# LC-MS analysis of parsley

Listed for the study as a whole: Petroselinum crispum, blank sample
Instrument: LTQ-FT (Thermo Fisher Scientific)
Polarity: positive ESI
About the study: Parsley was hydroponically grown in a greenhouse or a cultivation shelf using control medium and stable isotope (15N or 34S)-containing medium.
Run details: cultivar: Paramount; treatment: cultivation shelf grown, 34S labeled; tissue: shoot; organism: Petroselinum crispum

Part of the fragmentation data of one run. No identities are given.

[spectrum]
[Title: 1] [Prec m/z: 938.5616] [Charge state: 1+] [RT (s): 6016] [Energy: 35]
| mz | intensity |
| :--- | :--- |
| 453.3805 | 6 |
| 471.3978 | 11 |
| 557.5634 | 7 |
| 575.4878 | 13 |
| 703.4771 | 3 |
| 721.5314 | 8 |
| 739.4559 | 31 |
| 867.5455 | 5 |
| 885.5778 | 15 |
| 903.4695 | 100 |

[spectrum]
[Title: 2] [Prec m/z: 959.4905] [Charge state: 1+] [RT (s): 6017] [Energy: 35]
| mz | intensity |
| :--- | :--- |
| 471.4026 | 11 |
| 527.3571 | 18 |
| 795.4948 | 100 |

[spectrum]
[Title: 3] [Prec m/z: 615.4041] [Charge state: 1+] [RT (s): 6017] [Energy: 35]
| mz | intensity |
| :--- | :--- |
| 221.2029 | 6 |
| 247.3023 | 6 |
| 261.1886 | 8 |
| 287.1839 | 4 |
| 299.2903 | 5 |
| 311.3372 | 4 |
| 371.3145 | 4 |
| 377.3279 | 5 |
| 389.3077 | 5 |
| 429.4129 | 20 |
| 445.3607 | 4 |
| 497.3416 | 5 |
| 509.4905 | 3 |
| 523.4445 | 4 |
| 539.4779 | 4 |
| 557.4420 | 17 |
| 579.5965 | 4 |
| 597.4540 | 100 |

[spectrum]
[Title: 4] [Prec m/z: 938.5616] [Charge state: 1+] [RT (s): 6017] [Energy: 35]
| mz | intensity |
| :--- | :--- |
| 453.4078 | 4 |
| 471.3766 | 9 |
| 557.5889 | 7 |
| 575.5561 | 12 |
| 703.4963 | 4 |
| 721.4713 | 13 |
| 738.9358 | 4 |
| 739.5916 | 30 |
| 867.5385 | 3 |
| 885.6139 | 12 |
| 903.4557 | 100 |

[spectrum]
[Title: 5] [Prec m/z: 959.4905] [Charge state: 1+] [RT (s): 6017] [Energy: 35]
| mz | intensity |
| :--- | :--- |
| 471.2707 | 18 |
| 527.3152 | 20 |
| 528.4775 | 3 |
| 795.5126 | 100 |
| 796.5466 | 41 |

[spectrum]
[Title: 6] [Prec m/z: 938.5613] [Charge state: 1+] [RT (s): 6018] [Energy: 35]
| mz | intensity |
| :--- | :--- |
| 453.4443 | 5 |
| 471.4841 | 13 |
| 557.4826 | 9 |
| 575.5240 | 12 |
| 703.5153 | 4 |
| 721.6108 | 13 |
| 739.4902 | 35 |
| 867.6310 | 3 |
| 885.6508 | 15 |
| 902.8644 | 6 |
| 903.5984 | 100 |

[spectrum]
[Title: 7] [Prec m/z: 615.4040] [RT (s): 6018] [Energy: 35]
| mz | intensity |
| :--- | :--- |
| 221.2186 | 6 |
| 247.2483 | 6 |
| 261.1700 | 9 |
| 299.3233 | 6 |
| 311.1926 | 4 |
| 351.2716 | 4 |
| 363.3877 | 5 |
| 377.3343 | 7 |
| 389.3049 | 6 |
| 429.3307 | 21 |
| 445.4807 | 5 |
| 497.4942 | 5 |
| 509.2657 | 4 |
| 523.4074 | 5 |
| 557.5386 | 20 |
| 579.5914 | 4 |
| 596.8660 | 9 |
| 597.4821 | 100 |

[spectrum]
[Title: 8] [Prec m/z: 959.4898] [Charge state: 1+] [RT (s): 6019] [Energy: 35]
| mz | intensity |
| :--- | :--- |
| 471.3479 | 9 |
| 527.3741 | 14 |
| 795.5532 | 100 |
| 940.4117 | 4 |

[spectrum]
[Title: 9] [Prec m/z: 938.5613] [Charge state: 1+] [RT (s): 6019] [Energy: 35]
| mz | intensity |
| :--- | :--- |
| 453.3878 | 5 |
| 471.4261 | 13 |
| 557.5345 | 8 |
| 575.5642 | 12 |
| 635.4448 | 3 |
| 703.4810 | 5 |
| 721.4763 | 13 |
| 739.4084 | 35 |
| 867.5444 | 5 |
| 885.5325 | 16 |
| 903.4373 | 100 |

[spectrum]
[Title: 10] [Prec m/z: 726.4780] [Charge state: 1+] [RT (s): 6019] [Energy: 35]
| mz | intensity |
| :--- | :--- |
| 561.4789 | 100 |
| 562.5510 | 53 |
| 681.1284 | 5 |
| 707.7325 | 3 |
| 708.8231 | 6 |

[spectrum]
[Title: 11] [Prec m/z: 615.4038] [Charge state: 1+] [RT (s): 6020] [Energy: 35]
| mz | intensity |
| :--- | :--- |
| 221.1828 | 5 |
| 247.0887 | 4 |
| 261.2994 | 5 |
| 285.1094 | 4 |
| 299.2492 | 5 |
| 351.3440 | 3 |
| 377.3939 | 4 |
| 389.2458 | 6 |
| 429.3915 | 17 |
| 447.4612 | 4 |
| 497.3109 | 4 |
| 509.2585 | 3 |
| 521.4669 | 3 |
| 523.3713 | 4 |
| 539.4615 | 4 |
| 557.4966 | 14 |
| 597.4191 | 100 |
| 598.4328 | 3 |

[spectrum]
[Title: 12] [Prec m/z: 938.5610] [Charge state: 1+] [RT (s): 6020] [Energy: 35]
| mz | intensity |
| :--- | :--- |
| 417.3755 | 5 |
| 471.5151 | 13 |
| 557.5377 | 12 |
| 575.5234 | 14 |
| 635.4655 | 6 |
| 659.1492 | 3 |
| 721.4798 | 18 |
| 739.4628 | 38 |
| 867.1389 | 4 |
| 885.7043 | 9 |
| 903.3820 | 100 |
| 919.6678 | 6 |
| 920.7596 | 4 |

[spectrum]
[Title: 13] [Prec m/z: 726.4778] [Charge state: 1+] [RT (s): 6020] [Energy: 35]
| mz | intensity |
| :--- | :--- |
| 445.4908 | 6 |
| 465.1619 | 3 |
| 469.5051 | 5 |
| 526.5921 | 4 |
| 529.6695 | 3 |
| 555.3263 | 3 |
| 561.5508 | 100 |
| 562.5797 | 77 |
| 591.2975 | 4 |
| 601.0999 | 3 |
| 641.5522 | 3 |
| 646.6097 | 5 |
| 661.3646 | 5 |
| 682.7309 | 10 |
| 698.6942 | 5 |
| 708.1419 | 4 |
| 709.0016 | 10 |

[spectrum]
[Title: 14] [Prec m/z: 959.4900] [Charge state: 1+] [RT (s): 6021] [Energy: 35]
| mz | intensity |
| :--- | :--- |
| 471.3625 | 11 |
| 527.3412 | 10 |
| 795.4869 | 100 |
| 940.4075 | 4 |

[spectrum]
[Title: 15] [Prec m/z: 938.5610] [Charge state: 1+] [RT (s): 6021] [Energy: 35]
| mz | intensity |
| :--- | :--- |
| 453.2996 | 6 |
| 471.3689 | 12 |
| 557.5371 | 9 |
| 575.5244 | 10 |
| 703.6384 | 5 |
| 721.6219 | 11 |
| 739.4125 | 37 |
| 867.5322 | 5 |
| 885.4627 | 18 |
| 903.4561 | 100 |

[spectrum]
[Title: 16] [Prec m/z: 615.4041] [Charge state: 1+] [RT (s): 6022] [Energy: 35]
| mz | intensity |
| :--- | :--- |
| 221.1826 | 5 |
| 247.2238 | 5 |
| 261.2028 | 5 |
| 273.2780 | 4 |
| 285.2939 | 3 |
| 299.2966 | 4 |
| 311.2176 | 4 |
| 363.2335 | 3 |
| 377.4486 | 5 |
| 389.3939 | 4 |
| 429.3669 | 21 |
| 447.4826 | 3 |
| 523.3870 | 4 |
| 557.4487 | 22 |
| 597.4030 | 100 |

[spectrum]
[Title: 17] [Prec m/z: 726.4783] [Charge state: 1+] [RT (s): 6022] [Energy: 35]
| mz | intensity |
| :--- | :--- |
| 474.4121 | 3 |
| 561.4998 | 100 |
| 562.5876 | 46 |
| 611.0587 | 4 |
| 707.7764 | 6 |
| 708.5701 | 6 |

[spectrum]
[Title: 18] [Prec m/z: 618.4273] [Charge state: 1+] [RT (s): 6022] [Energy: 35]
| mz | intensity |
| :--- | :--- |
| 221.1017 | 22 |
| 233.2153 | 5 |
| 299.2424 | 5 |
| 311.3081 | 6 |
| 337.3069 | 7 |
| 352.2756 | 67 |
| 365.3345 | 9 |
| 389.4357 | 8 |
| 391.3115 | 9 |
| 472.5526 | 6 |
| 525.4293 | 100 |
| 526.5054 | 19 |
| 538.5093 | 29 |
| 559.1110 | 5 |
| 581.5136 | 14 |
| 599.4828 | 78 |
| 600.5325 | 34 |
| 603.5432 | 6 |

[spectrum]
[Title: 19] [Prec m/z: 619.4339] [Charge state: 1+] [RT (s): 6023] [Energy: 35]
| mz | intensity |
| :--- | :--- |
| 221.0980 | 14 |
| 225.1854 | 6 |
| 299.0846 | 6 |
| 311.3118 | 7 |
| 325.3182 | 17 |
| 352.2627 | 64 |
| 353.3660 | 8 |
| 389.3796 | 5 |
| 391.4248 | 10 |
| 392.3876 | 6 |
| 472.3033 | 27 |
| 525.4437 | 6 |
| 526.5104 | 28 |
| 538.4085 | 100 |
| 539.4244 | 6 |
| 582.4916 | 7 |
| 600.4501 | 39 |
| 601.4671 | 17 |

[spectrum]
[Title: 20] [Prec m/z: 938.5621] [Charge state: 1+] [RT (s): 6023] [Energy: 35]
| mz | intensity |
| :--- | :--- |
| 434.7332 | 4 |
| 453.4271 | 8 |
| 471.4343 | 23 |
| 489.2855 | 5 |
| 539.7014 | 4 |
| 557.5618 | 10 |
| 575.6139 | 14 |
| 685.5994 | 4 |
| 703.6642 | 5 |
| 721.4922 | 18 |
| 739.3852 | 48 |
| 867.4813 | 7 |
| 877.6024 | 4 |
| 885.4758 | 22 |
| 902.8987 | 20 |
| 903.5198 | 100 |
| 919.6657 | 16 |
| 920.7097 | 21 |

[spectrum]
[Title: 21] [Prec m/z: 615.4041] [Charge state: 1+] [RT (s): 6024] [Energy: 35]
| mz | intensity |
| :--- | :--- |
| 221.1219 | 6 |
| 223.2576 | 3 |
| 247.2649 | 5 |
| 287.1932 | 4 |
| 299.3044 | 4 |
| 311.3212 | 3 |
| 323.2270 | 3 |
| 371.3402 | 3 |
| 377.3160 | 5 |
| 389.3911 | 5 |
| 391.3421 | 3 |
| 429.4592 | 19 |
| 497.4765 | 3 |
| 523.5242 | 6 |
| 557.4959 | 15 |
| 579.5349 | 4 |
| 597.4457 | 100 |
| 598.4555 | 3 |

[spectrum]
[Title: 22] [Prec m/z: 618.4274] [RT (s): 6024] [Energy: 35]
| mz | intensity |
| :--- | :--- |
| 221.1523 | 16 |
| 225.0815 | 6 |
| 337.2417 | 7 |
| 352.3268 | 64 |
| 364.3079 | 6 |
| 365.3320 | 9 |
| 378.2851 | 6 |
| 391.4291 | 12 |
| 431.3788 | 8 |
| 525.4283 | 100 |
| 526.5504 | 16 |
| 538.4715 | 20 |
| 559.5353 | 10 |
| 581.4573 | 9 |
| 582.4171 | 10 |
| 599.4641 | 85 |
| 600.5013 | 23 |
| 603.5279 | 7 |

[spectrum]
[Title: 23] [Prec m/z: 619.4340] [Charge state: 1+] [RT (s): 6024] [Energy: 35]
| mz | intensity |
| :--- | :--- |
| 221.1706 | 14 |
| 224.9903 | 6 |
| 299.2641 | 5 |
| 311.2574 | 5 |
| 325.2993 | 15 |
| 352.3367 | 60 |
| 353.4092 | 9 |
| 365.3519 | 8 |
| 389.3676 | 5 |
| 391.3335 | 7 |
| 472.3290 | 24 |
| 525.5274 | 7 |
| 526.4766 | 24 |
| 527.5027 | 5 |
| 538.4332 | 100 |
| 582.5642 | 6 |
| 600.4371 | 35 |
| 601.5323 | 19 |

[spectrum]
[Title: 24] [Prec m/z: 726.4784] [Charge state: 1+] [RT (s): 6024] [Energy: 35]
| mz | intensity |
| :--- | :--- |
| 273.2712 | 5 |
| 342.1962 | 5 |
| 402.4055 | 6 |
| 470.2462 | 5 |
| 472.1222 | 6 |
| 532.9457 | 6 |
| 561.5141 | 94 |
| 562.5888 | 100 |
| 569.6599 | 5 |
| 623.6642 | 6 |
| 641.5359 | 7 |
| 653.8076 | 11 |
| 666.4992 | 7 |
| 681.5701 | 8 |
| 690.8060 | 5 |
| 707.5054 | 5 |
| 708.8764 | 8 |
| 709.6957 | 8 |

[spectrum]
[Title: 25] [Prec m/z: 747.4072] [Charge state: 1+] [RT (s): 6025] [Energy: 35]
| mz | intensity |
| :--- | :--- |
| 265.2363 | 17 |
| 416.1884 | 15 |
| 469.3796 | 81 |
| 492.2444 | 17 |
| 535.4433 | 84 |
| 547.3818 | 55 |
| 583.6530 | 22 |
| 599.5941 | 22 |
| 617.1733 | 24 |
| 659.4902 | 24 |
| 665.3286 | 14 |
| 672.9988 | 29 |
| 687.6090 | 22 |
| 689.3824 | 15 |
| 704.5118 | 15 |
| 715.3853 | 20 |
| 728.7756 | 33 |
| 729.6038 | 100 |

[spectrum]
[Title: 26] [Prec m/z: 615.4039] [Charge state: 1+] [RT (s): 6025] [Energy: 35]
| mz | intensity |
| :--- | :--- |
| 221.2390 | 4 |
| 247.2137 | 7 |
| 261.1824 | 6 |
| 275.2737 | 3 |
| 285.2779 | 3 |
| 299.2248 | 3 |
| 323.2229 | 3 |
| 364.4180 | 3 |
| 377.3798 | 6 |
| 389.3026 | 5 |
| 429.3901 | 25 |
| 447.4666 | 3 |
| 497.4598 | 3 |
| 523.4039 | 5 |
| 539.4598 | 5 |
| 557.5405 | 16 |
| 579.4875 | 4 |
| 597.3846 | 100 |

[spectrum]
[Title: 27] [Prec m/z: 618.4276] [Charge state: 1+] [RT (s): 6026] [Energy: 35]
| mz | intensity |
| :--- | :--- |
| 221.1413 | 16 |
| 287.1731 | 7 |
| 299.3605 | 8 |
| 311.3003 | 7 |
| 352.3723 | 78 |
| 365.4264 | 10 |
| 389.4729 | 11 |
| 391.4131 | 13 |
| 431.5283 | 8 |
| 472.3530 | 11 |
| 511.5259 | 7 |
| 525.4290 | 100 |
| 526.5035 | 29 |
| 538.4157 | 39 |
| 559.5659 | 9 |
| 581.6147 | 13 |
| 599.5380 | 77 |
| 600.5188 | 37 |

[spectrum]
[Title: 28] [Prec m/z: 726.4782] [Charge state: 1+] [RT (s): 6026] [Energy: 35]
| mz | intensity |
| :--- | :--- |
| 210.9054 | 10 |
| 232.0858 | 5 |
| 269.2206 | 14 |
| 347.3610 | 13 |
| 469.0244 | 8 |
| 470.2151 | 6 |
| 541.3577 | 5 |
| 561.5478 | 100 |
| 562.5975 | 87 |
| 571.7118 | 8 |
| 592.3990 | 7 |
| 641.7187 | 19 |
| 670.0714 | 12 |
| 702.3305 | 5 |
| 707.7211 | 10 |
| 708.6893 | 44 |
| 709.5751 | 7 |
| 711.8008 | 7 |

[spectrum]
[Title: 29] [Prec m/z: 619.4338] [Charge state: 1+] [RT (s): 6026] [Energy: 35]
| mz | intensity |
| :--- | :--- |
| 221.1744 | 11 |
| 225.1944 | 5 |
| 234.1972 | 5 |
| 325.3565 | 14 |
| 352.2903 | 60 |
| 365.3527 | 9 |
| 391.3225 | 9 |
| 392.3923 | 5 |
| 472.3710 | 21 |
| 481.4191 | 5 |
| 525.5569 | 8 |
| 526.4725 | 20 |
| 527.5238 | 4 |
| 538.4466 | 100 |
| 539.3945 | 6 |
| 582.4373 | 5 |
| 600.4212 | 29 |
| 601.5093 | 16 |

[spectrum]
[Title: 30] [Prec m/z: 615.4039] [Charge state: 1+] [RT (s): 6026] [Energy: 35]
| mz | intensity |
| :--- | :--- |
| 221.0883 | 7 |
| 247.1825 | 6 |
| 261.2447 | 9 |
| 285.3243 | 5 |
| 299.2722 | 6 |
| 311.3740 | 5 |
| 351.3616 | 4 |
| 363.3055 | 5 |
| 389.3066 | 5 |
| 429.3440 | 27 |
| 430.4121 | 5 |
| 509.2584 | 4 |
| 539.4622 | 6 |
| 557.3854 | 22 |
| 558.5104 | 8 |
| 579.5362 | 5 |
| 597.4830 | 100 |
| 598.4841 | 38 |

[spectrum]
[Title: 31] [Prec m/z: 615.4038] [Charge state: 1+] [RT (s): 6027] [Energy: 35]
| mz | intensity |
| :--- | :--- |
| 221.1532 | 4 |
| 247.1454 | 4 |
| 261.1916 | 5 |
| 299.2700 | 4 |
| 363.2494 | 3 |
| 377.2847 | 5 |
| 387.3820 | 3 |
| 389.4136 | 6 |
| 429.3680 | 17 |
| 445.3513 | 4 |
| 447.4340 | 4 |
| 497.3641 | 3 |
| 523.3936 | 5 |
| 539.5884 | 4 |
| 557.3918 | 14 |
| 579.3560 | 4 |
| 597.4667 | 100 |

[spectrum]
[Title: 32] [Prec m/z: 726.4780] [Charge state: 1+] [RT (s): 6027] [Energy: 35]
| mz | intensity |
| :--- | :--- |
| 343.7661 | 19 |
| 395.6695 | 11 |
| 419.0016 | 10 |
| 421.2750 | 13 |
| 463.4890 | 12 |
| 471.6758 | 12 |
| 486.7348 | 12 |
| 497.5979 | 10 |
| 553.7312 | 10 |
| 555.4033 | 12 |
| 561.9031 | 100 |
| 562.7871 | 31 |
| 614.7995 | 11 |
| 638.4235 | 13 |
| 647.6561 | 15 |
| 662.2353 | 13 |
| 699.8358 | 11 |
| 708.5402 | 72 |

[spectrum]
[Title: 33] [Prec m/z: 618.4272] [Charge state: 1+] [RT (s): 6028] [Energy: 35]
| mz | intensity |
| :--- | :--- |
| 221.0942 | 17 |
| 225.1273 | 10 |
| 311.3051 | 10 |
| 352.3544 | 64 |
| 365.3463 | 9 |
| 378.4595 | 8 |
| 389.3705 | 10 |
| 391.4135 | 13 |
| 431.4785 | 11 |
| 472.3065 | 9 |
| 525.3868 | 85 |
| 526.5194 | 26 |
| 538.5443 | 43 |
| 559.4911 | 10 |
| 581.3768 | 14 |
| 582.5786 | 10 |
| 599.4935 | 100 |
| 600.4879 | 37 |

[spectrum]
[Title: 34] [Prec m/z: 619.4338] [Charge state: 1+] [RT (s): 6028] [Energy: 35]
| mz | intensity |
| :--- | :--- |
| 221.1032 | 15 |
| 234.1628 | 5 |
| 299.2441 | 5 |
| 311.3110 | 7 |
| 325.3094 | 17 |
| 352.2657 | 86 |
| 353.3572 | 15 |
| 378.3380 | 5 |
| 390.7906 | 6 |
| 472.3665 | 19 |
| 525.5762 | 8 |
| 526.5150 | 22 |
| 538.3848 | 100 |
| 539.3937 | 8 |
| 582.5374 | 7 |
| 583.5609 | 5 |
| 600.4693 | 41 |
| 601.5419 | 23 |

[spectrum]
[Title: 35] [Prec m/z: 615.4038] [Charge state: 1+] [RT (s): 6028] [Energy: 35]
| mz | intensity |
| :--- | :--- |
| 221.1427 | 6 |
| 233.1437 | 3 |
| 247.2305 | 5 |
| 261.2406 | 7 |
| 285.2156 | 5 |
| 299.2390 | 6 |
| 311.2438 | 4 |
| 363.2292 | 4 |
| 377.3527 | 6 |
| 389.4419 | 5 |
| 429.3681 | 25 |
| 430.4598 | 4 |
| 523.3741 | 4 |
| 557.4222 | 19 |
| 558.4835 | 6 |
| 579.3886 | 4 |
| 597.4363 | 100 |
| 598.5272 | 27 |

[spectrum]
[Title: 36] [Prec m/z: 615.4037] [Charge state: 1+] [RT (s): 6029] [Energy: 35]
| mz | intensity |
| :--- | :--- |
| 221.2041 | 4 |
| 233.1004 | 4 |
| 247.1741 | 5 |
| 261.1881 | 6 |
| 299.3469 | 4 |
| 311.2350 | 4 |
| 363.3375 | 4 |
| 377.2896 | 5 |
| 389.3225 | 4 |
| 429.3108 | 19 |
| 447.3743 | 5 |
| 497.4470 | 4 |
| 509.3194 | 4 |
| 523.3890 | 6 |
| 557.5668 | 17 |
| 579.3718 | 5 |
| 596.8325 | 10 |
| 597.4760 | 100 |

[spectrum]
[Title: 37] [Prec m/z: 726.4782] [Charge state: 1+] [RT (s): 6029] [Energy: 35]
| mz | intensity |
| :--- | :--- |
| 320.1659 | 19 |
| 341.2409 | 14 |
| 405.3257 | 12 |
| 443.2339 | 12 |
| 457.4657 | 20 |
| 467.4654 | 18 |
| 530.4452 | 10 |
| 561.5947 | 98 |
| 562.6918 | 100 |
| 570.1559 | 10 |
| 601.9354 | 16 |
| 626.3918 | 18 |
| 641.6383 | 30 |
| 653.5460 | 13 |
| 690.4307 | 16 |
| 707.5316 | 27 |
| 708.5358 | 76 |
| 709.3777 | 14 |

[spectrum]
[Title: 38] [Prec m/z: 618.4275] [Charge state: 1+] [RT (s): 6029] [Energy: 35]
| mz | intensity |
| :--- | :--- |
| 221.1788 | 30 |
| 225.2201 | 9 |
| 311.1702 | 8 |
| 325.2950 | 14 |
| 337.3090 | 8 |
| 352.2522 | 76 |
| 365.4048 | 14 |
| 389.3962 | 10 |
| 391.4207 | 15 |
| 472.3664 | 22 |
| 511.3370 | 9 |
| 525.3958 | 88 |
| 526.4927 | 25 |
| 538.5099 | 67 |
| 559.5566 | 16 |
| 581.5120 | 11 |
| 599.4989 | 100 |
| 600.5147 | 46 |

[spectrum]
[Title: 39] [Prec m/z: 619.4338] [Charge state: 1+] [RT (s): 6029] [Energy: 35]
| mz | intensity |
| :--- | :--- |
| 221.2224 | 17 |
| 235.2981 | 6 |
| 299.2988 | 7 |
| 325.3478 | 13 |
| 352.2714 | 89 |
| 353.3638 | 15 |
| 365.2889 | 11 |
| 378.3472 | 6 |
| 389.3427 | 10 |
| 472.3259 | 27 |
| 525.4973 | 10 |
| 526.5057 | 24 |
| 538.3923 | 100 |
| 539.4773 | 7 |
| 582.6048 | 6 |
| 600.4599 | 48 |
| 601.5121 | 22 |
| 603.4995 | 6 |

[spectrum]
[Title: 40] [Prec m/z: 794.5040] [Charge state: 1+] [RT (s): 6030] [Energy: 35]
| mz | intensity |
| :--- | :--- |
| 272.2805 | 22 |
| 469.4833 | 19 |
| 511.6598 | 17 |
| 539.3597 | 28 |
| 611.6230 | 17 |
| 613.4400 | 40 |
| 618.5331 | 27 |
| 625.1834 | 22 |
| 637.3234 | 20 |
| 660.7829 | 17 |
| 676.4269 | 25 |
| 722.3112 | 22 |
| 735.2021 | 19 |
| 737.2876 | 22 |
| 751.6287 | 21 |
| 762.5018 | 30 |
| 775.6314 | 100 |
| 776.5627 | 25 |

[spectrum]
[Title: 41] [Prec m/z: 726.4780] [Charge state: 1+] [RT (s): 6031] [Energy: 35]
| mz | intensity |
| :--- | :--- |
| 291.2805 | 14 |
| 292.3480 | 14 |
| 321.3493 | 8 |
| 392.2025 | 13 |
| 441.8256 | 8 |
| 457.4525 | 16 |
| 463.1614 | 10 |
| 529.3372 | 8 |
| 555.4078 | 8 |
| 561.4492 | 100 |
| 562.5598 | 36 |
| 573.3825 | 11 |
| 601.7118 | 11 |
| 666.2189 | 9 |
| 667.6865 | 13 |
| 689.6323 | 14 |
| 707.7283 | 52 |
| 708.6387 | 29 |

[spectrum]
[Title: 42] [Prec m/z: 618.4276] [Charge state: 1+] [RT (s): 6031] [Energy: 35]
| mz | intensity |
| :--- | :--- |
| 221.2445 | 13 |
| 352.2631 | 47 |
| 364.2649 | 6 |
| 365.2664 | 12 |
| 378.3954 | 7 |
| 389.1312 | 7 |
| 390.7404 | 8 |
| 391.4390 | 8 |
| 431.2866 | 9 |
| 524.7545 | 10 |
| 525.4458 | 57 |
| 526.4663 | 16 |
| 538.5369 | 8 |
| 559.5469 | 15 |
| 581.5823 | 15 |
| 582.6182 | 7 |
| 599.5115 | 100 |
| 600.5079 | 28 |

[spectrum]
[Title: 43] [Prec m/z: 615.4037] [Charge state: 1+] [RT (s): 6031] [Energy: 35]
| mz | intensity |
| :--- | :--- |
| 221.2248 | 6 |
| 247.2066 | 4 |
| 261.1955 | 8 |
| 351.3067 | 4 |
| 364.3301 | 4 |
| 377.2567 | 9 |
| 389.2675 | 5 |
| 391.3986 | 4 |
| 429.3737 | 20 |
| 430.4348 | 6 |
| 445.3469 | 5 |
| 497.2681 | 4 |
| 523.4505 | 5 |
| 557.4130 | 18 |
| 558.5947 | 8 |
| 579.5991 | 4 |
| 597.4977 | 100 |
| 598.5775 | 26 |

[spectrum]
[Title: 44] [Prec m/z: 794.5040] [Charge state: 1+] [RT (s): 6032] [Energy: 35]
| mz | intensity |
| :--- | :--- |
| 320.9023 | 11 |
| 431.3483 | 10 |
| 452.8640 | 11 |
| 537.5825 | 11 |
| 548.5555 | 12 |
| 567.2161 | 16 |
| 613.4320 | 100 |
| 635.6495 | 10 |
| 685.9702 | 14 |
| 696.7067 | 12 |
| 705.7983 | 10 |
| 707.8252 | 10 |
| 735.4338 | 10 |
| 749.7673 | 13 |
| 751.4830 | 20 |
| 758.3912 | 15 |
| 775.6161 | 35 |
| 776.7132 | 21 |

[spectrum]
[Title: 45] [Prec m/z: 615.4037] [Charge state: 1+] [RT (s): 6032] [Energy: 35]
| mz | intensity |
| :--- | :--- |
| 221.2650 | 4 |
| 247.1540 | 5 |
| 261.1929 | 6 |
| 285.2744 | 5 |
| 287.3403 | 5 |
| 299.2043 | 4 |
| 311.2714 | 4 |
| 363.3424 | 4 |
| 377.3817 | 6 |
| 389.3703 | 5 |
| 415.3348 | 3 |
| 429.3740 | 20 |
| 497.4232 | 4 |
| 523.2934 | 6 |
| 539.3707 | 4 |
| 557.5328 | 17 |
| 579.5069 | 5 |
| 597.4430 | 100 |

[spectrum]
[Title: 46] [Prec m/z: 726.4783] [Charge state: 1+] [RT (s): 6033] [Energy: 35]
| mz | intensity |
| :--- | :--- |
| 214.9913 | 11 |
| 260.1974 | 11 |
| 414.3780 | 13 |
| 452.3483 | 15 |
| 469.3073 | 12 |
| 472.2701 | 20 |
| 543.6013 | 12 |
| 561.5123 | 100 |
| 562.6069 | 59 |
| 565.8898 | 10 |
| 604.7824 | 10 |
| 651.6875 | 19 |
| 666.5869 | 14 |
| 680.4367 | 11 |
| 694.7941 | 24 |
| 707.4022 | 23 |
| 708.5744 | 24 |
| 710.4481 | 11 |

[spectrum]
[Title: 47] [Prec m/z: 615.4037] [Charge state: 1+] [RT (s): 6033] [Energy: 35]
| mz | intensity |
| :--- | :--- |
| 221.1312 | 5 |
| 247.1117 | 5 |
| 261.2158 | 7 |
| 285.0883 | 5 |
| 299.2389 | 5 |
| 311.3176 | 7 |
| 353.2764 | 5 |
| 363.2839 | 5 |
| 377.3754 | 6 |
| 389.2138 | 7 |
| 429.2971 | 20 |
| 430.3936 | 5 |
| 447.3257 | 4 |
| 509.3377 | 4 |
| 557.3939 | 15 |
| 558.3838 | 5 |
| 597.4586 | 100 |
| 598.4476 | 33 |

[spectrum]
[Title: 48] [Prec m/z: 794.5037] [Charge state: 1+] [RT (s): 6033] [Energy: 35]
| mz | intensity |
| :--- | :--- |
| 315.9828 | 7 |
| 442.4555 | 5 |
| 459.6759 | 5 |
| 471.7310 | 7 |
| 479.0173 | 5 |
| 490.4087 | 10 |
| 565.1896 | 6 |
| 613.5154 | 100 |
| 615.3028 | 7 |
| 623.2259 | 9 |
| 624.7280 | 10 |
| 631.5955 | 5 |
| 656.8869 | 6 |
| 661.3990 | 6 |
| 681.9669 | 7 |
| 710.4921 | 6 |
| 734.6864 | 10 |
| 775.6672 | 18 |

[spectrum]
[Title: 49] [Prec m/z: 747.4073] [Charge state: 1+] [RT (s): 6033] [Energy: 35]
| mz | intensity |
| :--- | :--- |
| 265.2293 | 5 |
| 315.1933 | 7 |
| 388.9185 | 5 |
| 450.3253 | 5 |
| 469.3926 | 46 |
| 479.4258 | 6 |
| 495.1450 | 6 |
| 535.2812 | 17 |
| 547.3371 | 39 |
| 582.3478 | 6 |
| 583.5483 | 100 |
| 586.5550 | 5 |
| 617.5349 | 8 |
| 635.5168 | 5 |
| 641.0683 | 7 |
| 689.3224 | 10 |
| 728.7087 | 29 |
| 729.4865 | 54 |

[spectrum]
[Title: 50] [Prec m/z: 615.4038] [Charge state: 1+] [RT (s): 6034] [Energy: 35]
| mz | intensity |
| :--- | :--- |
| 220.9861 | 5 |
| 247.1967 | 6 |
| 261.0302 | 7 |
| 299.3190 | 5 |
| 311.2324 | 5 |
| 363.2783 | 5 |
| 377.4299 | 5 |
| 415.3248 | 6 |
| 429.3879 | 22 |
| 445.3569 | 6 |
| 497.3450 | 6 |
| 509.3218 | 5 |
| 523.4922 | 5 |
| 539.4177 | 4 |
| 557.4897 | 20 |
| 579.5135 | 5 |
| 596.8229 | 10 |
| 597.4748 | 100 |

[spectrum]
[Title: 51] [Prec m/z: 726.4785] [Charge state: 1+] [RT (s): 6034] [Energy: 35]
| mz | intensity |
| :--- | :--- |
| 292.2097 | 11 |
| 359.2288 | 10 |
| 463.4122 | 6 |
| 525.6574 | 7 |
| 526.5212 | 8 |
| 529.2697 | 5 |
| 543.8837 | 4 |
| 561.5652 | 100 |
| 562.5811 | 47 |
| 565.6194 | 9 |
| 616.2664 | 11 |
| 651.7507 | 10 |
| 681.5755 | 5 |
| 683.7875 | 5 |
| 697.6560 | 5 |
| 698.4944 | 5 |
| 707.5385 | 11 |
| 708.7604 | 25 |

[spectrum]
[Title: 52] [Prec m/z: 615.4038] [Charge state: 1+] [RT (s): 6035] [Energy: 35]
| mz | intensity |
| :--- | :--- |
| 221.0014 | 8 |
| 247.2580 | 5 |
| 261.2520 | 6 |
| 287.2170 | 5 |
| 363.2623 | 6 |
| 377.3373 | 8 |
| 389.4064 | 4 |
| 429.3760 | 18 |
| 430.3564 | 5 |
| 445.1741 | 6 |
| 447.3305 | 4 |
| 513.4568 | 4 |
| 523.3593 | 7 |
| 557.4968 | 17 |
| 558.5831 | 5 |
| 579.4728 | 4 |
| 597.4667 | 100 |
| 598.4942 | 36 |

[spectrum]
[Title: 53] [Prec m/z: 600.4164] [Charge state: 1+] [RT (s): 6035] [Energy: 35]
| mz | intensity |
| :--- | :--- |
| 209.2189 | 22 |
| 219.0722 | 23 |
| 221.2101 | 32 |
| 223.1893 | 23 |
| 233.1255 | 23 |
| 234.2463 | 27 |
| 299.2714 | 18 |
| 363.3812 | 40 |
| 379.4148 | 27 |
| 391.3051 | 18 |
| 507.4316 | 44 |
| 539.5635 | 19 |
| 557.3453 | 41 |
| 567.3231 | 19 |
| 572.5121 | 23 |
| 581.4461 | 100 |
| 582.4940 | 67 |
| 585.3323 | 24 |

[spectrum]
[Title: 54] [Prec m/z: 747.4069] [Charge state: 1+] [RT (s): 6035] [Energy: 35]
| mz | intensity |
| :--- | :--- |
| 249.2577 | 4 |
| 309.3496 | 4 |
| 469.3606 | 22 |
| 515.4222 | 3 |
| 535.4003 | 17 |
| 547.2661 | 15 |
| 583.4954 | 100 |
| 584.7823 | 9 |
| 585.6537 | 3 |
| 587.6348 | 4 |
| 611.5938 | 3 |
| 703.4532 | 4 |
| 715.4335 | 4 |
| 728.5217 | 13 |
| 729.3450 | 35 |
| 730.4287 | 9 |

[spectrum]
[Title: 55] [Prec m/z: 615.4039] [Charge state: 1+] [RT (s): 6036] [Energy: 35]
| mz | intensity |
| :--- | :--- |
| 221.1703 | 4 |
| 261.2886 | 6 |
| 285.1521 | 5 |
| 299.3551 | 4 |
| 351.1968 | 4 |
| 363.3540 | 4 |
| 377.3677 | 5 |
| 389.3103 | 5 |
| 391.4427 | 4 |
| 415.2180 | 14 |
| 429.3949 | 22 |
| 447.3940 | 4 |
| 523.4999 | 5 |
| 539.4890 | 4 |
| 557.4587 | 20 |
| 579.5765 | 4 |
| 597.4504 | 100 |
| 598.3894 | 3 |

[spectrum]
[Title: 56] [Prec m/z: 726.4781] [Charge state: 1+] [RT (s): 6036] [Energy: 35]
| mz | intensity |
| :--- | :--- |
| 239.0965 | 12 |
| 324.2290 | 19 |
| 425.1741 | 27 |
| 434.8806 | 10 |
| 435.4922 | 13 |
| 488.6675 | 11 |
| 507.8945 | 25 |
| 524.3050 | 13 |
| 561.6008 | 100 |
| 562.6486 | 69 |
| 593.0530 | 28 |
| 641.4677 | 16 |
| 655.4244 | 15 |
| 680.6525 | 13 |
| 683.6409 | 15 |
| 690.2330 | 19 |
| 708.1032 | 31 |
| 708.8132 | 39 |

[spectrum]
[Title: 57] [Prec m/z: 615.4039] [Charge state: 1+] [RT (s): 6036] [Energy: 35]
| mz | intensity |
| :--- | :--- |
| 221.1585 | 6 |
| 247.2762 | 6 |
| 261.1555 | 7 |
| 285.1881 | 4 |
| 287.3071 | 4 |
| 299.2687 | 6 |
| 311.0610 | 5 |
| 363.2658 | 5 |
| 377.4385 | 6 |
| 389.3065 | 5 |
| 429.3425 | 20 |
| 497.4776 | 4 |
| 523.4911 | 5 |
| 557.4442 | 17 |
| 558.4960 | 7 |
| 579.5153 | 4 |
| 597.4727 | 100 |
| 598.4945 | 30 |

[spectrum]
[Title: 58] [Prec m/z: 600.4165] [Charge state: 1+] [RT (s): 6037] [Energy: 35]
| mz | intensity |
| :--- | :--- |
| 209.1689 | 23 |
| 219.0467 | 21 |
| 221.2478 | 26 |
| 223.1455 | 21 |
| 234.2078 | 23 |
| 237.2107 | 19 |
| 247.1787 | 18 |
| 363.3032 | 45 |
| 379.2750 | 17 |
| 507.3963 | 51 |
| 508.5749 | 21 |
| 539.5934 | 22 |
| 557.4400 | 35 |
| 563.6030 | 18 |
| 567.4553 | 23 |
| 581.5345 | 100 |
| 582.4761 | 60 |
| 585.5038 | 19 |

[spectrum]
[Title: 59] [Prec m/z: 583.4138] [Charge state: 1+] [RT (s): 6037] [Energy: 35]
| mz | intensity |
| :--- | :--- |
| 167.0260 | 8 |
| 221.0084 | 9 |
| 233.2168 | 14 |
| 251.1651 | 8 |
| 349.4008 | 7 |
| 351.3030 | 10 |
| 363.2942 | 10 |
| 375.3243 | 9 |
| 377.3453 | 31 |
| 389.3679 | 8 |
| 443.3315 | 7 |
| 472.4785 | 7 |
| 490.5152 | 47 |
| 491.4328 | 29 |
| 508.5810 | 7 |
| 509.5753 | 8 |
| 564.4699 | 56 |
| 565.4725 | 100 |

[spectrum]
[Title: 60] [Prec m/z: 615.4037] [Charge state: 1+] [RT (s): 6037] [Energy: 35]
| mz | intensity |
| :--- | :--- |
| 221.0917 | 8 |
| 247.0959 | 5 |
| 261.2965 | 6 |
| 287.2617 | 5 |
| 299.1713 | 8 |
| 311.3296 | 4 |
| 363.3177 | 5 |
| 377.3415 | 7 |
| 389.2610 | 6 |
| 415.2487 | 22 |
| 429.3163 | 22 |
| 447.3616 | 4 |
| 523.5214 | 6 |
| 539.5025 | 5 |
| 557.4423 | 20 |
| 596.8087 | 19 |
| 597.4743 | 100 |
| 598.2662 | 4 |

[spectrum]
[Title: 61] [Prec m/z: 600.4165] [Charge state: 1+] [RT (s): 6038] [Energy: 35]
| mz | intensity |
| :--- | :--- |
| 209.1765 | 24 |
| 219.1519 | 17 |
| 221.1168 | 23 |
| 223.1426 | 18 |
| 233.2317 | 25 |
| 234.1876 | 33 |
| 263.2458 | 17 |
| 362.2654 | 19 |
| 363.4031 | 32 |
| 431.3886 | 19 |
| 507.3400 | 51 |
| 508.4343 | 27 |
| 539.5094 | 21 |
| 557.3242 | 39 |
| 567.4537 | 19 |
| 581.4874 | 100 |
| 582.4789 | 87 |
| 585.4483 | 39 |

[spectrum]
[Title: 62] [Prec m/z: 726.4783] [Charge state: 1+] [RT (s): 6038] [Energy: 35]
| mz | intensity |
| :--- | :--- |
| 273.9064 | 9 |
| 455.3739 | 9 |
| 457.3279 | 7 |
| 509.4633 | 18 |
| 560.4528 | 11 |
| 561.6356 | 100 |
| 562.6097 | 36 |
| 563.7674 | 9 |
| 601.3306 | 6 |
| 624.4192 | 7 |
| 641.4903 | 16 |
| 650.5845 | 8 |
| 676.5518 | 7 |
| 680.6284 | 15 |
| 698.0743 | 11 |
| 707.7888 | 40 |
| 708.7413 | 29 |
| 710.0207 | 7 |

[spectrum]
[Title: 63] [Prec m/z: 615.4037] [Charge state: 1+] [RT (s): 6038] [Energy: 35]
| mz | intensity |
| :--- | :--- |
| 221.2061 | 9 |
| 261.1035 | 9 |
| 287.3559 | 5 |
| 311.1031 | 7 |
| 363.2750 | 5 |
| 377.4028 | 6 |
| 389.3337 | 5 |
| 415.2449 | 5 |
| 416.3068 | 5 |
| 429.3823 | 22 |
| 430.4034 | 6 |
| 445.4922 | 5 |
| 497.5313 | 5 |
| 523.3714 | 6 |
| 557.4676 | 20 |
| 558.5241 | 6 |
| 597.4600 | 100 |
| 598.4816 | 40 |

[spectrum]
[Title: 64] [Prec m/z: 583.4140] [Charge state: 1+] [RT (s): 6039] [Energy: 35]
| mz | intensity |
| :--- | :--- |
| 221.0846 | 8 |
| 233.2252 | 11 |
| 337.2910 | 8 |
| 345.3793 | 9 |
| 363.3528 | 15 |
| 377.3650 | 22 |
| 395.3539 | 8 |
| 425.2852 | 9 |
| 429.3546 | 13 |
| 472.5449 | 18 |
| 490.4001 | 92 |
| 491.4778 | 29 |
| 508.5529 | 19 |
| 509.5311 | 8 |
| 546.4667 | 10 |
| 547.4675 | 16 |
| 564.5480 | 100 |
| 565.5933 | 77 |

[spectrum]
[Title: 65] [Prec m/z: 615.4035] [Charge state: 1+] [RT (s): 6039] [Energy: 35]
| mz | intensity |
| :--- | :--- |
| 221.1534 | 9 |
| 247.2450 | 4 |
| 261.2937 | 7 |
| 287.2357 | 4 |
| 353.3062 | 4 |
| 363.4169 | 4 |
| 377.2548 | 7 |
| 389.3418 | 5 |
| 415.2354 | 48 |
| 416.2494 | 9 |
| 429.3851 | 23 |
| 445.3194 | 5 |
| 447.3576 | 4 |
| 523.3777 | 7 |
| 557.4720 | 21 |
| 579.4922 | 6 |
| 596.7940 | 18 |
| 597.4929 | 100 |

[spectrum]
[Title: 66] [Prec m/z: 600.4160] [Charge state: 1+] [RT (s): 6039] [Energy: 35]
| mz | intensity |
| :--- | :--- |
| 209.1643 | 32 |
| 219.1227 | 21 |
| 221.1785 | 21 |
| 223.1659 | 24 |
| 234.1867 | 21 |
| 273.2289 | 14 |
| 299.2407 | 16 |
| 363.3345 | 34 |
| 465.4689 | 16 |
| 507.4457 | 45 |
| 539.4265 | 17 |
| 557.3876 | 32 |
| 563.5054 | 17 |
| 567.3383 | 16 |
| 572.4537 | 14 |
| 581.4230 | 100 |
| 582.4789 | 83 |
| 585.4602 | 20 |

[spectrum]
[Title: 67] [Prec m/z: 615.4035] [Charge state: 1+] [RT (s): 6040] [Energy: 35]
| mz | intensity |
| :--- | :--- |
| 220.9877 | 10 |
| 247.2279 | 5 |
| 261.2130 | 7 |
| 285.2428 | 4 |
| 299.2890 | 6 |
| 377.4175 | 6 |
| 389.3141 | 6 |
| 415.2965 | 6 |
| 416.3223 | 10 |
| 429.2758 | 20 |
| 430.3084 | 4 |
| 445.4591 | 5 |
| 447.4377 | 4 |
| 523.3572 | 11 |
| 557.3900 | 20 |
| 558.4671 | 8 |
| 597.4604 | 100 |
| 598.4410 | 27 |

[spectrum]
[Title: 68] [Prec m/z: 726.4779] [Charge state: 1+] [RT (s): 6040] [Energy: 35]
| mz | intensity |
| :--- | :--- |
| 257.2502 | 12 |
| 258.0889 | 11 |
| 291.1142 | 12 |
| 405.2077 | 17 |
| 413.2540 | 10 |
| 416.3620 | 12 |
| 430.9819 | 26 |
| 450.4106 | 11 |
| 451.4293 | 17 |
| 507.5766 | 12 |
| 561.6341 | 100 |
| 562.6656 | 26 |
| 633.7188 | 12 |
| 666.5200 | 10 |
| 673.4887 | 9 |
| 680.7531 | 20 |
| 707.3661 | 42 |
| 708.8106 | 69 |

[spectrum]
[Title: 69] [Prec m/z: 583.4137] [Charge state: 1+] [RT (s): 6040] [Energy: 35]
| mz | intensity |
| :--- | :--- |
| 233.0817 | 10 |
| 283.1628 | 11 |
| 317.2012 | 8 |
| 345.3484 | 8 |
| 351.4365 | 11 |
| 375.3378 | 10 |
| 377.4076 | 31 |
| 387.4281 | 8 |
| 429.3504 | 8 |
| 472.5001 | 10 |
| 490.4916 | 76 |
| 491.4977 | 40 |
| 508.5559 | 10 |
| 509.4960 | 8 |
| 546.5493 | 12 |
| 547.6098 | 11 |
| 564.5103 | 59 |
| 565.5169 | 100 |

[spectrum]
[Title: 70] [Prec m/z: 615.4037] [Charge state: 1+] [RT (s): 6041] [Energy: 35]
| mz | intensity |
| :--- | :--- |
| 221.1601 | 8 |
| 261.2838 | 5 |
| 264.9059 | 4 |
| 299.1284 | 4 |
| 363.4305 | 5 |
| 377.3350 | 3 |
| 389.3193 | 4 |
| 415.2014 | 65 |
| 416.2199 | 9 |
| 429.4441 | 19 |
| 447.4369 | 4 |
| 497.3391 | 3 |
| 523.5009 | 8 |
| 557.4539 | 24 |
| 579.6253 | 6 |
| 596.7469 | 30 |
| 597.4444 | 100 |
| 598.3925 | 9 |

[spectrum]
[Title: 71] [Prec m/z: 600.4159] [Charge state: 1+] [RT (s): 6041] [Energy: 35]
| mz | intensity |
| :--- | :--- |
| 195.2180 | 18 |
| 209.0570 | 23 |
| 221.1333 | 29 |
| 223.2314 | 29 |
| 299.2365 | 23 |
| 363.4073 | 41 |
| 379.4316 | 18 |
| 417.3777 | 18 |
| 465.2053 | 26 |
| 507.4669 | 43 |
| 508.4620 | 27 |
| 539.5016 | 17 |
| 557.0814 | 18 |
| 557.7281 | 21 |
| 564.4952 | 19 |
| 581.5139 | 94 |
| 582.4833 | 100 |
| 585.5854 | 30 |

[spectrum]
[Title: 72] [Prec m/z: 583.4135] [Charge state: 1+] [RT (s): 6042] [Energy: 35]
| mz | intensity |
| :--- | :--- |
| 167.0327 | 10 |
| 209.1375 | 14 |
| 317.3641 | 10 |
| 351.3120 | 16 |
| 363.1740 | 14 |
| 377.2604 | 34 |
| 395.3876 | 11 |
| 415.4362 | 11 |
| 429.4218 | 15 |
| 443.4492 | 11 |
| 489.9551 | 18 |
| 490.5681 | 44 |
| 491.3957 | 50 |
| 508.4620 | 10 |
| 513.2910 | 11 |
| 547.4957 | 13 |
| 564.6552 | 68 |
| 565.5276 | 100 |

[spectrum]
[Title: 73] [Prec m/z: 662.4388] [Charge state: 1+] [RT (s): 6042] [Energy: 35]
| mz | intensity |
| :--- | :--- |
| 241.2238 | 7 |
| 481.3604 | 3 |
| 521.4364 | 100 |
| 605.2422 | 5 |
| 643.5499 | 10 |
| 644.3970 | 6 |

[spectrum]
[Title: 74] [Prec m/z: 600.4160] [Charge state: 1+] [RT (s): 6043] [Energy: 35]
| mz | intensity |
| :--- | :--- |
| 209.2301 | 24 |
| 221.0643 | 27 |
| 223.2567 | 17 |
| 233.2020 | 12 |
| 234.2874 | 12 |
| 237.1785 | 13 |
| 363.3505 | 21 |
| 365.4149 | 13 |
| 431.3903 | 15 |
| 507.4594 | 37 |
| 508.4402 | 17 |
| 557.4582 | 14 |
| 563.4760 | 13 |
| 564.4740 | 13 |
| 571.6497 | 13 |
| 581.4592 | 100 |
| 582.4600 | 54 |
| 585.3829 | 22 |
